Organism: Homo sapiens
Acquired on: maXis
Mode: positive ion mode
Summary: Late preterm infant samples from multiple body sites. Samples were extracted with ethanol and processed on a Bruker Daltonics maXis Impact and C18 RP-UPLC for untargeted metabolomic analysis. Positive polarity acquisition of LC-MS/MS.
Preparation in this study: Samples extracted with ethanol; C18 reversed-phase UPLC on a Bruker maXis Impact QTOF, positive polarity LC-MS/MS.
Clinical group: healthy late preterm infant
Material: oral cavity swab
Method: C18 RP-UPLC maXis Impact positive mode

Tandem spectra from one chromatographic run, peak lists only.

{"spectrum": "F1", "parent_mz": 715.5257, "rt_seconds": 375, "mass_to_charge": [117.0919, 157.1043, 175.1342, 227.1290, 233.1762, 239.0837, 240.0910, 337.1055, 338.1117, 371.0874, 371.1775, 399.0804, 399.2171, 400.0807, 401.1790, 401.2375, 403.2159, 403.2494, 405.0240, 417.0892, 712.3909, 713.4484], "I": [61, 15, 25, 17, 14, 10, 11, 26, 17, 11, 9, 100, 10, 20, 11, 12, 9, 14, 11, 51, 11, 11]}

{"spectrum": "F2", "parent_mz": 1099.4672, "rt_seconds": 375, "mass_to_charge": [357.2218, 443.2576, 477.2648, 503.2777, 538.3019, 563.3048, 597.3188, 598.3097, 623.3285, 624.3377, 658.3355, 683.3491, 783.4257, 859.3743, 919.3976, 920.3987, 979.4263, 980.4191, 1039.4435, 1040.4474, 1041.4525, 1099.4639], "I": [1, 1, 1, 1, 1, 2, 1, 1, 2, 1, 1, 1, 1, 2, 2, 1, 5, 2, 17, 9, 3, 100]}

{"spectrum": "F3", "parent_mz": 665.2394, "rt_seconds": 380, "mass_to_charge": [337.1064, 338.1098, 339.1154, 351.1227, 352.1254, 353.1311, 367.1832, 369.1948, 371.2162], "I": [53, 10, 1, 100, 22, 3, 2, 2, 4]}

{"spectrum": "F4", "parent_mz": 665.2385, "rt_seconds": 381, "mass_to_charge": [335.1250, 337.1067, 338.1098, 339.1126, 351.1223, 352.1256, 353.1268, 369.1984, 371.2129], "I": [1, 74, 15, 2, 100, 21, 3, 1, 2]}

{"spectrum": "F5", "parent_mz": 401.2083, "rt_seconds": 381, "mass_to_charge": [93.0736, 105.0348, 109.1000, 121.1038, 149.0616, 155.0716, 156.0822, 163.0765, 179.0025, 197.0159, 215.0210, 267.0588, 271.0765, 272.0682, 285.0661, 289.0836, 290.0880, 345.1453, 346.1500, 399.1831, 399.3136, 401.2089], "I": [2, 14, 2, 2, 12, 3, 4, 2, 2, 5, 5, 2, 6, 2, 4, 8, 3, 38, 3, 2, 3, 100]}

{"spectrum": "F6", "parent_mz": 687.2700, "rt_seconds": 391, "mass_to_charge": [95.0497, 248.1483, 276.1295, 291.0972, 297.1350, 306.1407, 337.1018, 345.1830, 347.1603, 348.1638, 357.1531, 365.1365, 366.1439, 373.2043, 375.1988, 387.1685, 407.0636, 417.1761, 447.1892, 477.1989, 507.2003, 685.4279], "I": [7, 9, 8, 29, 14, 14, 13, 16, 100, 18, 11, 73, 10, 10, 8, 12, 8, 14, 25, 14, 8, 11]}

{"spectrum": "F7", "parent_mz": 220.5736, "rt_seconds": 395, "mass_to_charge": [77.0394, 95.0496, 105.0348, 106.0374, 132.9733, 147.9811, 148.9887, 150.9845, 151.9872, 154.9783, 160.9920, 168.9952, 169.9957, 179.0025, 197.0138, 198.0166, 199.0452, 200.9860, 209.0285, 212.9839, 215.0231, 216.0260], "I": [14, 19, 90, 6, 5, 3, 5, 68, 7, 3, 11, 29, 4, 33, 57, 8, 4, 6, 6, 8, 100, 8]}

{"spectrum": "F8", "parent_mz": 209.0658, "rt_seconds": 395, "mass_to_charge": [77.0390, 95.0512, 105.0348, 106.0365, 149.0602, 160.9924, 179.0017, 197.0131], "I": [9, 13, 100, 3, 32, 7, 15, 32]}

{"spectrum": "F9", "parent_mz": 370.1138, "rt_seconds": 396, "mass_to_charge": [77.0398, 95.0493, 105.0340, 106.0374, 130.9793, 148.9893, 150.9836, 153.9931, 163.0764, 164.0787, 168.9935, 191.0153, 200.9850, 209.0257, 212.9841, 230.9936, 235.0077, 253.0169, 254.0226, 262.9962, 317.0116, 357.0409], "I": [3, 5, 100, 8, 2, 3, 7, 2, 35, 5, 3, 2, 2, 13, 7, 2, 3, 15, 2, 1, 2, 3]}

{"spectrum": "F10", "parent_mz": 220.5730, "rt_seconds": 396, "mass_to_charge": [77.0389, 95.0494, 105.0344, 106.0381, 117.0034, 130.9791, 148.9880, 149.9875, 150.9843, 151.9865, 154.9789, 160.9917, 168.9950, 169.9978, 179.0012, 191.0186, 197.0127, 198.0144, 209.0285, 212.9838, 215.0233, 216.0238], "I": [12, 17, 80, 7, 3, 3, 5, 5, 56, 9, 3, 16, 22, 3, 27, 3, 59, 4, 4, 8, 100, 8]}

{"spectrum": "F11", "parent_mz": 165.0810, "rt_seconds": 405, "mass_to_charge": [77.0394, 78.0428, 95.0495, 96.0527, 105.0351, 106.0382, 163.0748], "I": [24, 2, 35, 3, 100, 16, 2]}

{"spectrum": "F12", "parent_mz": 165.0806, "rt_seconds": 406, "mass_to_charge": [77.0392, 78.0427, 95.0493, 96.0525, 105.0352, 106.0381, 163.0762], "I": [23, 2, 36, 4, 100, 15, 1]}

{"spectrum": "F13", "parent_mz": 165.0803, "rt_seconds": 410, "mass_to_charge": [77.0390, 78.0424, 95.0488, 96.0530, 105.0356, 106.0386, 163.0765], "I": [26, 3, 35, 4, 100, 14, 2]}

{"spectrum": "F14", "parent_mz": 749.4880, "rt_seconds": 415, "mass_to_charge": [87.0467, 89.0622, 102.0705, 121.0676, 124.0837, 133.0893, 144.0807, 146.0977, 147.0841, 155.1028, 165.0947, 166.0946, 177.1162, 221.1441, 247.2109, 248.2142, 291.2379, 451.2382, 495.2649, 746.4539, 746.9580, 747.4614], "I": [13, 52, 18, 26, 24, 100, 15, 14, 13, 16, 19, 15, 48, 13, 54, 11, 46, 11, 10, 48, 45, 24]}

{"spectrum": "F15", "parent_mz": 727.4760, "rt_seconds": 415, "mass_to_charge": [87.0467, 89.0620, 102.0702, 121.0677, 124.0838, 133.0891, 144.0801, 146.0973, 147.0840, 155.1030, 165.0948, 166.0947, 177.1165, 221.1433, 247.2110, 248.2152, 291.2378, 292.2411, 451.2391, 724.4416, 724.9440, 725.4459], "I": [10, 50, 19, 27, 23, 100, 13, 14, 16, 16, 20, 12, 50, 12, 54, 11, 45, 10, 12, 55, 45, 24]}

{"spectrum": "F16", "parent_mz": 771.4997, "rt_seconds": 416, "mass_to_charge": [87.0468, 89.0621, 102.0704, 121.0677, 124.0840, 133.0892, 144.0807, 146.0977, 147.0840, 155.1029, 165.0945, 166.0940, 177.1164, 221.1437, 247.2109, 291.2385, 407.2116, 451.2396, 768.4688, 768.9727, 769.4763, 769.9777], "I": [13, 52, 14, 24, 19, 100, 17, 12, 14, 15, 18, 18, 54, 12, 56, 45, 13, 15, 64, 62, 34, 14]}

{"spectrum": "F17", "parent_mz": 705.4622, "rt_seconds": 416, "mass_to_charge": [89.0624, 102.0703, 121.0679, 124.0843, 133.0892, 144.0805, 146.0974, 147.0841, 155.1031, 165.0949, 166.0947, 177.1162, 221.1427, 247.2109, 248.2147, 291.2386, 292.2415, 365.1432, 451.2390, 702.4284, 702.9309, 703.4339], "I": [48, 21, 28, 25, 100, 12, 15, 16, 16, 22, 12, 51, 11, 54, 11, 41, 10, 24, 10, 58, 42, 22]}

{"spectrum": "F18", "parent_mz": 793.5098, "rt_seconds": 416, "mass_to_charge": [89.0621, 102.0705, 121.0677, 124.0837, 133.0892, 144.0811, 147.0840, 155.1038, 165.0948, 166.0940, 177.1164, 188.1073, 221.1432, 247.2113, 291.2384, 407.2129, 451.2385, 495.2660, 790.4815, 790.9867, 791.4928, 791.9985], "I": [54, 13, 23, 14, 100, 25, 14, 12, 17, 24, 51, 16, 14, 56, 48, 16, 19, 15, 68, 66, 36, 16]}

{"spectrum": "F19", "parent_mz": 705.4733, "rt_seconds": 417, "mass_to_charge": [87.0479, 89.0635, 102.0718, 121.0696, 124.0860, 133.0911, 144.0825, 146.0996, 147.0862, 155.1056, 165.0971, 166.0971, 177.1191, 221.1468, 247.2153, 248.2181, 291.2427, 365.1495, 451.2460, 702.4390, 702.9406, 703.4432], "I": [13, 59, 18, 36, 24, 100, 13, 14, 18, 13, 20, 12, 46, 11, 60, 12, 41, 16, 13, 76, 58, 31]}

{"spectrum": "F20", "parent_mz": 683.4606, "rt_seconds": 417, "mass_to_charge": [80.0586, 87.0478, 89.0636, 102.0721, 121.0695, 124.0860, 133.0911, 144.0827, 146.0996, 147.0862, 155.1054, 165.0975, 166.0973, 177.1190, 221.1467, 247.2149, 248.2185, 291.2426, 451.2469, 680.4247, 680.9272, 681.4286], "I": [10, 12, 51, 19, 36, 25, 100, 11, 11, 16, 16, 21, 10, 46, 11, 54, 10, 40, 11, 81, 55, 31]}

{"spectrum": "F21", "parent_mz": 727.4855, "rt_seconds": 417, "mass_to_charge": [89.0636, 102.0719, 121.0692, 124.0859, 133.0913, 144.0831, 146.0998, 147.0862, 155.1057, 165.0974, 166.0966, 177.1190, 221.1474, 247.2148, 291.2426, 407.2187, 451.2465, 495.2731, 724.4529, 724.9554, 725.4597, 725.9604], "I": [53, 14, 31, 22, 100, 22, 14, 15, 14, 20, 18, 48, 14, 62, 47, 15, 18, 14, 94, 77, 40, 14]}

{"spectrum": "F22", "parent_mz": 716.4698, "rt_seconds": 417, "mass_to_charge": [85.1045, 87.0475, 89.0636, 121.0695, 133.0910, 144.0824, 147.0862, 149.1018, 165.0970, 166.0970, 177.1191, 188.1102, 221.1472, 247.2154, 248.2186, 291.2422, 407.2195, 451.2469, 495.2731, 691.4166, 691.9202, 713.4369], "I": [11, 12, 57, 23, 100, 23, 17, 9, 17, 17, 46, 10, 14, 60, 12, 49, 22, 27, 18, 11, 9, 10]}

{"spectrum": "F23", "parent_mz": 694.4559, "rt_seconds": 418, "mass_to_charge": [85.1054, 87.0480, 89.0637, 121.0697, 133.0911, 144.0831, 147.0862, 149.1013, 165.0967, 166.0973, 177.1190, 188.1109, 221.1475, 247.2148, 248.2186, 291.2426, 292.2463, 363.1924, 407.2177, 451.2461, 495.2745, 669.4033], "I": [11, 11, 55, 24, 100, 21, 22, 10, 16, 17, 50, 11, 14, 67, 14, 47, 12, 9, 26, 31, 20, 12]}

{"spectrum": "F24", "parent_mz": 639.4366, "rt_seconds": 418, "mass_to_charge": [87.0484, 89.0643, 102.0725, 121.0706, 124.0865, 133.0921, 144.0839, 146.1011, 147.0869, 155.1066, 165.0984, 166.0987, 177.1203, 247.2168, 248.2203, 291.2449, 407.2212, 451.2496, 636.4019, 636.9042, 637.4051, 637.9064], "I": [13, 56, 18, 45, 21, 95, 12, 12, 18, 13, 21, 9, 41, 56, 11, 35, 10, 12, 100, 72, 36, 10]}

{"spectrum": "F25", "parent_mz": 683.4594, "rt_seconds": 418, "mass_to_charge": [89.0641, 102.0724, 121.0705, 124.0867, 133.0922, 144.0842, 146.1006, 147.0875, 165.0982, 166.0982, 177.1204, 188.1122, 247.2167, 248.2208, 291.2442, 407.2220, 451.2490, 495.2772, 680.4303, 680.9318, 681.4357, 681.9351], "I": [45, 16, 27, 15, 84, 18, 11, 14, 15, 13, 40, 10, 53, 10, 35, 14, 17, 12, 100, 71, 39, 12]}

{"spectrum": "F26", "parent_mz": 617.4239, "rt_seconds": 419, "mass_to_charge": [89.0643, 102.0731, 121.0704, 124.0867, 133.0921, 144.0828, 146.1014, 147.0871, 155.1061, 165.0988, 166.0987, 177.1200, 221.1495, 247.2168, 248.2207, 291.2443, 407.2231, 451.2491, 614.3872, 614.8887, 615.3911, 615.8909], "I": [45, 18, 43, 18, 81, 8, 10, 16, 10, 21, 10, 35, 8, 47, 9, 31, 10, 10, 100, 67, 31, 10]}

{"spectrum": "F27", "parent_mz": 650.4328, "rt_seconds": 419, "mass_to_charge": [85.1058, 87.0486, 89.0643, 121.0705, 133.0922, 144.0841, 147.0866, 149.1031, 165.0988, 166.0984, 177.1208, 184.0818, 221.1483, 247.2164, 248.2207, 291.2457, 363.1937, 407.2216, 451.2495, 495.2769, 625.3781, 625.8832], "I": [13, 11, 60, 32, 100, 25, 21, 15, 20, 16, 51, 10, 18, 78, 13, 53, 15, 30, 39, 30, 17, 11]}

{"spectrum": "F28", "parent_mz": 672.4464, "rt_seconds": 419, "mass_to_charge": [85.1053, 87.0481, 89.0642, 121.0706, 133.0921, 144.0839, 147.0880, 149.1031, 165.0994, 166.0980, 177.1207, 221.1478, 247.2163, 248.2184, 291.2449, 363.1947, 407.2222, 451.2494, 495.2783, 647.3904, 647.8958, 669.4149], "I": [13, 14, 59, 36, 100, 23, 24, 17, 20, 20, 51, 13, 74, 12, 52, 13, 28, 34, 27, 27, 14, 13]}

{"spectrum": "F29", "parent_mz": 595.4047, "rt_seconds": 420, "mass_to_charge": [85.1052, 89.0642, 102.0727, 121.0703, 124.0868, 133.0921, 144.0838, 147.0876, 149.1029, 165.0989, 166.0988, 177.1205, 247.2165, 248.2193, 291.2451, 407.2213, 451.2488, 495.2781, 592.3737, 592.8755, 593.3762, 593.8793], "I": [9, 40, 11, 41, 13, 61, 11, 15, 9, 15, 8, 25, 38, 8, 21, 9, 11, 9, 100, 65, 34, 9]}

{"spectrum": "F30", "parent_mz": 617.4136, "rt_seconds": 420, "mass_to_charge": [87.0482, 89.0641, 102.0728, 121.0706, 124.0865, 133.0919, 144.0837, 147.0867, 149.1020, 165.0981, 166.0985, 177.1198, 247.2159, 248.2195, 291.2444, 407.2216, 451.2497, 495.2784, 614.3875, 614.8892, 615.3910, 615.8921], "I": [6, 34, 12, 30, 10, 55, 14, 12, 7, 12, 8, 24, 34, 8, 20, 11, 12, 8, 100, 64, 34, 11]}

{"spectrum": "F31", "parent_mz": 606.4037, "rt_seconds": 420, "mass_to_charge": [85.1055, 87.0482, 89.0642, 121.0705, 133.0919, 144.0830, 147.0881, 149.1028, 165.0989, 166.0977, 177.1205, 221.1474, 247.2163, 248.2200, 291.2440, 363.1943, 407.2226, 451.2493, 452.2529, 495.2774, 539.3054, 581.3474], "I": [15, 15, 68, 44, 100, 19, 21, 17, 26, 17, 46, 15, 77, 18, 53, 16, 40, 44, 14, 33, 16, 20]}

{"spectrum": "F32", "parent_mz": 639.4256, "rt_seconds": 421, "mass_to_charge": [89.0638, 102.0730, 121.0704, 124.0868, 133.0920, 144.0841, 147.0872, 149.1031, 155.1066, 165.0976, 166.0984, 177.1202, 221.1484, 247.2165, 248.2206, 291.2448, 407.2220, 451.2491, 495.2765, 636.4022, 636.9023, 637.4050], "I": [41, 13, 33, 16, 75, 21, 16, 14, 9, 19, 17, 39, 9, 42, 11, 25, 12, 16, 10, 100, 69, 35]}

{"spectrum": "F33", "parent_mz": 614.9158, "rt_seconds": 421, "mass_to_charge": [85.1061, 87.0485, 89.0643, 102.0730, 121.0702, 124.0867, 133.0919, 144.0837, 147.0870, 149.1031, 163.1190, 165.0985, 166.0986, 177.1203, 221.1491, 247.2167, 248.2201, 291.2444, 319.2382, 407.2201, 451.2487, 495.2769], "I": [13, 12, 63, 17, 45, 16, 100, 22, 23, 16, 11, 21, 22, 47, 15, 60, 12, 38, 11, 21, 21, 16]}

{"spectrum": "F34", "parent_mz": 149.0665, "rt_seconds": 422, "mass_to_charge": [77.0420, 95.0551, 96.0564, 105.0390, 106.0440, 149.0672], "I": [12, 24, 5, 100, 14, 14]}

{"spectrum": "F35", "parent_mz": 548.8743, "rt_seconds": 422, "mass_to_charge": [89.0643, 102.0728, 105.0386, 121.0708, 133.0923, 135.0868, 144.0838, 147.0881, 149.0664, 149.1033, 150.0693, 163.0827, 164.0856, 165.0988, 166.0984, 177.1198, 247.2164, 291.2455, 407.2208, 451.2489, 495.2785, 546.3957], "I": [78, 17, 28, 80, 100, 16, 21, 31, 58, 18, 20, 53, 17, 27, 17, 45, 86, 32, 28, 35, 25, 19]}

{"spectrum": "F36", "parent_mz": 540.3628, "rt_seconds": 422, "mass_to_charge": [85.1056, 89.0643, 102.0733, 105.0394, 121.0700, 133.0921, 147.0884, 149.0670, 149.1031, 163.0831, 165.0976, 177.1209, 241.2286, 247.2164, 248.2202, 291.2457, 363.1943, 407.2228, 451.2497, 452.2511, 495.2791, 515.3118], "I": [16, 72, 18, 18, 78, 100, 27, 61, 25, 63, 28, 47, 23, 65, 21, 41, 22, 42, 46, 16, 32, 17]}

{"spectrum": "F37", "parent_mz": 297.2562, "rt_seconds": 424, "mass_to_charge": [79.0589, 81.0745, 83.0893, 93.0736, 95.0900, 97.1065, 107.0921, 109.1071, 113.0652, 121.1075, 123.1222, 135.1234, 141.1335, 151.1548, 169.1307, 169.1671, 170.1711, 183.1470, 184.1490, 215.0324, 251.2488, 261.2334], "I": [4, 15, 3, 5, 27, 4, 5, 19, 4, 7, 4, 8, 6, 4, 11, 43, 5, 100, 12, 6, 17, 3]}

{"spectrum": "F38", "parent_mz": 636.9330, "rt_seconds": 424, "mass_to_charge": [89.0644, 121.0707, 124.0886, 133.0926, 144.0837, 147.0877, 149.1043, 165.0993, 166.0986, 177.1206, 184.0816, 221.1483, 247.2179, 291.2460, 292.2491, 337.1195, 338.1278, 407.2227, 451.2487, 495.2830, 633.4459, 634.4485], "I": [48, 44, 15, 100, 17, 28, 20, 28, 21, 46, 22, 18, 66, 51, 14, 45, 20, 19, 19, 16, 19, 13]}

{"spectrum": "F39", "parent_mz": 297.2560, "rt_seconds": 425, "mass_to_charge": [67.0578, 79.0591, 81.0743, 83.0899, 93.0746, 95.0899, 97.1056, 107.0909, 109.1064, 113.0656, 121.1070, 123.1221, 135.1239, 141.1340, 151.1553, 153.1357, 169.1300, 169.1668, 170.1701, 183.1467, 184.1494, 251.2486], "I": [4, 4, 16, 3, 7, 24, 3, 6, 14, 5, 7, 3, 9, 5, 4, 8, 3, 34, 3, 100, 10, 18]}

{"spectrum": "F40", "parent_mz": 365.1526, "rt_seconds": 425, "mass_to_charge": [105.0360, 215.0375, 243.1094, 353.2190, 365.1529], "I": [5, 3, 11, 3, 100]}

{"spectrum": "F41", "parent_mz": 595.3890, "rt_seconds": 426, "mass_to_charge": [85.1047, 89.0648, 121.0708, 133.0924, 144.0835, 147.0880, 149.0657, 163.0816, 165.0995, 166.0980, 177.1200, 247.2180, 279.2457, 291.2467, 297.2547, 407.2237, 451.2500, 495.2778, 592.3749, 592.8752, 593.3811, 595.3954], "I": [2, 8, 7, 12, 4, 4, 3, 2, 2, 2, 6, 5, 6, 2, 3, 2, 4, 2, 13, 9, 6, 100]}

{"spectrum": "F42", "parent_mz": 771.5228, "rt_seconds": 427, "mass_to_charge": [85.1058, 89.0643, 121.0716, 133.0927, 144.0851, 165.0990, 166.0991, 177.1214, 188.1136, 221.1492, 261.2353, 291.2442, 305.2620, 407.2191, 427.3423, 451.2531, 495.2816, 768.4879, 768.9958, 769.4044, 769.5107, 771.5214], "I": [1, 4, 2, 8, 3, 2, 3, 4, 1, 2, 3, 2, 3, 1, 2, 2, 2, 2, 1, 2, 1, 100]}

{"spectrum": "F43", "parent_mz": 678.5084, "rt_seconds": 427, "mass_to_charge": [89.0643, 121.0710, 133.0927, 147.0878, 165.0993, 177.1218, 209.1299, 221.1490, 247.2181, 248.2219, 261.2329, 291.2468, 292.2500, 335.2740, 337.1221, 338.1247, 365.1538, 366.1563, 371.2306, 379.1700, 661.4832, 678.5056], "I": [18, 12, 42, 9, 11, 22, 5, 5, 26, 5, 7, 33, 7, 5, 43, 6, 100, 18, 5, 6, 10, 12]}

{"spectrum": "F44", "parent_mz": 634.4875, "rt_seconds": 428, "mass_to_charge": [85.1064, 89.0656, 121.0719, 133.0942, 144.0858, 147.0905, 165.1010, 166.1011, 177.1225, 209.1299, 221.1526, 247.2202, 248.2227, 261.2384, 291.2496, 292.2536, 335.2767, 337.1253, 407.2287, 491.3153, 617.4623, 634.4810], "I": [12, 46, 27, 100, 10, 23, 31, 11, 43, 12, 9, 64, 16, 10, 78, 21, 9, 39, 10, 11, 26, 24]}

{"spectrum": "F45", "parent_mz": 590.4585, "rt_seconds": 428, "mass_to_charge": [89.0650, 121.0725, 131.0779, 133.0942, 134.0989, 147.0901, 149.1050, 165.1006, 166.1018, 177.1226, 209.1297, 221.1519, 247.2207, 248.2238, 261.2351, 291.2495, 292.2524, 335.2791, 447.2860, 451.2589, 573.4324, 574.4385], "I": [56, 36, 8, 92, 9, 18, 9, 38, 10, 47, 15, 12, 92, 17, 9, 100, 17, 11, 14, 9, 28, 11]}

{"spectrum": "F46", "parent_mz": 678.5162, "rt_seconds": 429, "mass_to_charge": [85.1069, 87.0498, 89.0655, 121.0718, 133.0941, 144.0859, 147.0896, 165.1002, 166.1018, 177.1236, 221.1548, 247.2202, 261.2378, 291.2494, 292.2530, 305.2652, 337.1243, 338.1257, 365.1576, 366.1599, 451.2568, 661.4939], "I": [3, 3, 13, 5, 24, 3, 4, 5, 3, 13, 3, 13, 6, 11, 4, 5, 42, 7, 100, 18, 4, 3]}

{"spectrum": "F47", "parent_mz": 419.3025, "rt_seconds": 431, "mass_to_charge": [89.0662, 105.0406, 106.0433, 112.0570, 142.0675, 155.0786, 163.0856, 164.0884, 171.0736, 200.1142, 293.1544, 301.1598, 333.1906, 353.2238, 371.2371, 419.3029], "I": [1, 7, 1, 1, 1, 1, 11, 2, 1, 1, 3, 4, 1, 1, 2, 100]}

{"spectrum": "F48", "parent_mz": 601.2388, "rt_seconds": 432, "mass_to_charge": [89.0653, 105.0411, 121.0712, 133.0941, 144.0856, 149.0694, 163.0860, 165.0988, 177.1231, 233.0928, 234.0956, 261.1263, 261.2377, 305.2666, 365.1580, 381.1169, 382.1201, 421.1467, 479.1960, 480.1998, 599.3913, 601.2399], "I": [3, 1, 2, 5, 2, 1, 1, 1, 3, 19, 2, 2, 2, 1, 4, 24, 5, 1, 8, 3, 4, 100]}

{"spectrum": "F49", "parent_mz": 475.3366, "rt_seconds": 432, "mass_to_charge": [85.1075, 89.0661, 105.0401, 121.0732, 133.0950, 144.0862, 177.1219, 207.0660, 227.1184, 251.0950, 277.1160, 321.1429, 328.2127, 411.1481, 449.1924, 450.3173, 472.3260, 472.8265, 473.3305, 473.3721, 473.8288, 475.3346], "I": [4, 7, 2, 3, 12, 3, 4, 3, 2, 5, 3, 2, 2, 3, 3, 5, 34, 20, 14, 54, 2, 100]}

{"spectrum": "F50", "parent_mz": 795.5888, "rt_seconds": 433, "mass_to_charge": [89.0652, 133.0938, 177.1240, 792.6403, 793.5672, 794.0229, 795.5900], "I": [1, 1, 1, 1, 1, 1, 100]}

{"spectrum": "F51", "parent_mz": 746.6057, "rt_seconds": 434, "mass_to_charge": [85.1070, 87.0499, 89.0657, 99.1222, 113.1391, 117.0970, 127.1551, 131.0775, 133.0938, 134.0980, 175.1086, 177.1227, 221.1507, 227.2513, 265.1803, 271.2805, 309.2098, 315.3069, 547.3608, 729.5784, 730.5809, 746.6050], "I": [8, 5, 41, 5, 5, 7, 6, 6, 100, 6, 5, 46, 13, 5, 5, 7, 5, 10, 8, 27, 12, 56]}

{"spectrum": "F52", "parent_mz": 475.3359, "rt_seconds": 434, "mass_to_charge": [73.0334, 85.1059, 89.0651, 124.0878, 133.0952, 154.0975, 177.1222, 196.0981, 207.0682, 218.1100, 221.1524, 233.0840, 251.0918, 277.1147, 289.1806, 318.2225, 321.1427, 449.1906, 472.3237, 472.8284, 473.3709, 475.3341], "I": [2, 3, 10, 2, 10, 3, 6, 3, 2, 2, 2, 2, 5, 2, 3, 2, 2, 3, 34, 28, 100, 81]}

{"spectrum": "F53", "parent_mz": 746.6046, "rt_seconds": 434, "mass_to_charge": [71.0914, 85.1065, 87.0498, 89.0655, 99.1226, 113.1388, 117.0987, 127.1558, 133.0936, 134.0973, 175.1070, 177.1229, 183.2215, 221.1504, 265.1797, 271.2795, 309.2056, 315.3077, 547.3652, 729.5773, 730.5781, 746.6039], "I": [7, 12, 7, 50, 6, 8, 10, 6, 100, 7, 4, 52, 5, 14, 6, 5, 5, 9, 6, 25, 10, 58]}

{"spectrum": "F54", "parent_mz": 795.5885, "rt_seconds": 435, "mass_to_charge": [89.0657, 133.0943, 177.1228, 792.5125, 792.6385, 793.0132, 793.5220, 794.0261, 795.5897], "I": [1, 2, 1, 1, 1, 1, 1, 1, 100]}

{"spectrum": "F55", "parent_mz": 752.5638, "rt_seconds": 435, "mass_to_charge": [133.0937, 749.4946, 749.9954, 750.4933, 752.5641], "I": [1, 2, 2, 1, 100]}

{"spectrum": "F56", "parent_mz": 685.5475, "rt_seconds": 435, "mass_to_charge": [85.1073, 87.0494, 89.0656, 99.1232, 117.0981, 121.0737, 133.0938, 134.0977, 144.0857, 166.0999, 177.1233, 221.1513, 247.2186, 261.2383, 265.1799, 305.2653, 407.2266, 451.2599, 495.2832, 682.4349, 683.4662, 683.9505], "I": [14, 6, 57, 6, 9, 10, 100, 10, 11, 7, 60, 11, 6, 8, 8, 11, 5, 5, 6, 6, 88, 19]}

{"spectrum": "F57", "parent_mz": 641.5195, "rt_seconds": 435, "mass_to_charge": [71.0903, 85.1074, 87.0506, 89.0654, 117.0984, 121.0732, 131.0784, 133.0936, 134.0991, 144.0849, 149.0698, 163.0861, 166.0981, 177.1233, 221.1514, 261.2376, 305.2664, 384.2715, 407.2302, 451.2532, 639.4384, 639.9227], "I": [9, 17, 7, 56, 6, 8, 5, 100, 6, 7, 6, 5, 5, 54, 7, 15, 7, 5, 6, 8, 86, 17]}

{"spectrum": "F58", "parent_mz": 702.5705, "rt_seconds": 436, "mass_to_charge": [85.1069, 87.0487, 89.0648, 99.1223, 113.1383, 117.0972, 127.1550, 131.0770, 133.0927, 134.0959, 175.1079, 177.1215, 183.2205, 221.1499, 265.1808, 271.2772, 315.3067, 365.1542, 503.3278, 685.5439, 686.5496, 702.5717], "I": [12, 6, 51, 7, 6, 7, 5, 6, 100, 6, 5, 50, 5, 13, 6, 7, 6, 12, 8, 24, 10, 44]}

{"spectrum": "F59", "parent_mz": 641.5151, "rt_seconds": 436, "mass_to_charge": [71.0910, 85.1056, 89.0646, 99.1210, 111.1233, 113.1368, 117.0975, 127.1554, 131.0791, 133.0926, 134.0981, 144.0848, 166.0993, 175.1056, 177.1217, 221.1507, 261.2340, 305.2651, 315.3073, 495.2785, 639.4349, 639.9120], "I": [7, 13, 53, 4, 5, 5, 8, 5, 4, 100, 6, 7, 5, 5, 52, 10, 7, 6, 4, 4, 58, 10]}

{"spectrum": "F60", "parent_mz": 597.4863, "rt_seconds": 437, "mass_to_charge": [71.0898, 85.1056, 87.0490, 89.0646, 97.1060, 113.1382, 117.0966, 121.0728, 127.1537, 133.0931, 134.0967, 149.0674, 163.0845, 177.1217, 221.1497, 233.0895, 305.2625, 315.3023, 381.1119, 407.0785, 595.4114, 595.8910], "I": [9, 18, 7, 66, 5, 7, 5, 6, 6, 100, 7, 8, 6, 42, 11, 11, 5, 5, 7, 5, 77, 11]}
